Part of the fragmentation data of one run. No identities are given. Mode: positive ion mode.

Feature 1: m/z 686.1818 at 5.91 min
Mass,I
184.072,49
223.065,85
250.253,30
266.998,169
281.051,181
285.008,34
297.083,75
341.018,105
355.071,918
359.030,24
371.099,783
373.083,52
429.088,174
445.122,80
506.502,58
668.545,136
669.152,66
686.183,999

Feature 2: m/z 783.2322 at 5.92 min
Mass,I
86.098,20
125.000,46
184.074,999
185.077,98
780.057,23
781.055,33

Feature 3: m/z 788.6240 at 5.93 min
Mass,I
184.074,204
502.330,8
599.501,18
605.512,11
647.503,222
728.520,26
729.500,14
730.544,22
730.589,11
770.615,12
776.582,18
777.579,12
782.569,19
783.572,16
788.624,999

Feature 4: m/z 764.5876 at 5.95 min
Mass,I
184.073,215
623.499,58
706.536,999

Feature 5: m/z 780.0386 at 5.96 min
Mass,I
146.981,117
184.073,999
185.076,60
569.500,65
574.489,166
595.468,129
596.468,653
692.493,52
703.572,44
719.455,113
720.459,785
752.571,93
756.548,71
758.556,83
776.588,57
777.057,69
778.522,62
780.041,90

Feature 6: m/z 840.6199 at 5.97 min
Mass,I
184.074,114
782.565,999
840.617,173

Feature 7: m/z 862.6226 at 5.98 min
Mass,I
264.268,200
282.278,27
490.497,21
502.495,103
520.507,712
538.515,150
682.561,34
700.570,16
804.558,46
827.241,46
844.609,762
862.617,999

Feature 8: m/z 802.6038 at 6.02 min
Mass,I
184.073,219
219.174,242
220.178,95
619.464,49
743.464,45
744.551,999
782.573,34
785.532,43

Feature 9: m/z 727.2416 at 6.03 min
Mass,I
146.983,68
195.041,39
585.470,202
586.493,458
667.488,72
668.481,288
668.502,999

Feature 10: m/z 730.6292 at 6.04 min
Mass,I
125.000,30
184.074,999
185.077,228
712.579,60
728.246,32

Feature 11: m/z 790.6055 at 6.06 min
Mass,I
184.073,162
369.350,82
404.388,24
732.550,999
790.600,200

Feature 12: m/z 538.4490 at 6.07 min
Mass,I
153.055,37
155.036,39
163.039,58
181.048,213
199.059,27
213.077,56
407.325,44
415.326,26
433.330,374
457.367,52
465.358,999
475.370,48
475.393,21
477.396,28
489.390,34
519.740,47
521.381,69
521.417,596

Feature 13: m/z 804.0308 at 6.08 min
Mass,I
184.075,805
185.075,142
219.183,53
220.177,73
571.473,97
621.478,201
745.469,47
745.488,73
745.538,147
745.557,98
782.557,728
783.527,50
783.572,999
784.573,314
800.992,51
804.039,51

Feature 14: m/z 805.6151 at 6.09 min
Mass,I
124.999,7
146.982,8
184.074,335
550.341,7
599.519,10
600.516,29
621.482,45
622.489,97
645.474,12
645.527,8
745.478,14
746.485,107
746.523,9
769.459,21
782.570,81
782.604,11
802.971,20
805.608,999

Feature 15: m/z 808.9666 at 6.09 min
Mass,I
86.099,26
125.001,63
184.074,999
185.077,381
186.079,156
805.979,103

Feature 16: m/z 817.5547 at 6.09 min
Mass,I
184.074,229
185.077,22
550.324,39
645.485,143
759.570,107
769.478,156
806.565,999
807.565,49
808.564,44
808.590,22
809.580,51
810.567,28

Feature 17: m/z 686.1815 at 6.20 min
Mass,I
207.032,67
223.063,180
266.998,97
281.051,297
297.082,136
299.062,81
341.022,101
355.067,999
359.028,22
371.100,529
373.078,78
429.087,199
445.116,24
669.151,34
686.181,830

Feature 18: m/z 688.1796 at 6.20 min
Mass,I
223.062,149
268.991,68
281.051,177
282.052,93
283.053,124
297.085,95
299.078,83
355.070,446
356.069,218
357.067,449
371.100,209
372.110,73
373.096,271
429.095,115
431.087,111
447.116,67
671.152,74
688.177,999

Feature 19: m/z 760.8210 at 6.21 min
Mass,I
86.098,36
125.000,84
184.073,999
185.076,575
186.078,342
497.342,26
498.342,25
758.131,151

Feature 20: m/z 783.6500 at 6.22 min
Mass,I
86.098,36
125.000,86
184.073,999
184.850,21
184.962,49
185.076,377
496.338,29
497.340,34
781.055,161

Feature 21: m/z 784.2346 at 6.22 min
Mass,I
86.098,21
125.000,47
184.073,999
185.076,228
186.077,37
781.049,23

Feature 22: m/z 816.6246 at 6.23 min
Mass,I
184.073,140
758.564,999
816.616,148

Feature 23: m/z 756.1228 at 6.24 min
Mass,I
184.073,999
185.076,44

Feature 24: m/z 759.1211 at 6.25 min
Mass,I
86.098,52
125.001,126
166.064,20
184.074,999
184.850,26
184.962,53
185.075,69
496.338,42
575.500,21
756.133,75

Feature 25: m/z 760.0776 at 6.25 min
Mass,I
86.098,37
125.000,87
184.073,999
185.076,322
757.132,54

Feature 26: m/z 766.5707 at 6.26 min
Mass,I
184.073,291
623.502,37
624.501,73
625.508,490
758.564,691
766.563,999

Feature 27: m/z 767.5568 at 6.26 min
Mass,I
184.073,259
626.513,37
758.566,999
759.568,710

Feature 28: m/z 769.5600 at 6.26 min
Mass,I
184.073,299
185.076,21
502.326,35
575.509,34
597.480,113
721.480,139
758.560,999
759.573,116
760.573,125
761.579,87
761.603,21
762.568,38
769.553,125

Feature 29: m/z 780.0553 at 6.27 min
Mass,I
184.073,621
185.076,73
575.499,26
597.481,79
721.475,101
758.565,926
759.568,999
760.571,405
780.047,33

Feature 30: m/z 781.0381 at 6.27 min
Mass,I
146.981,146
184.073,430
185.075,69
465.229,44
524.313,28
575.500,258
576.502,54
597.483,999
598.485,96
721.472,986
722.478,163
758.561,410
759.569,768
760.568,464
761.570,159
762.559,36
762.592,26

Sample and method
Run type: pooled QC
Method: positive ion mode
Dataset: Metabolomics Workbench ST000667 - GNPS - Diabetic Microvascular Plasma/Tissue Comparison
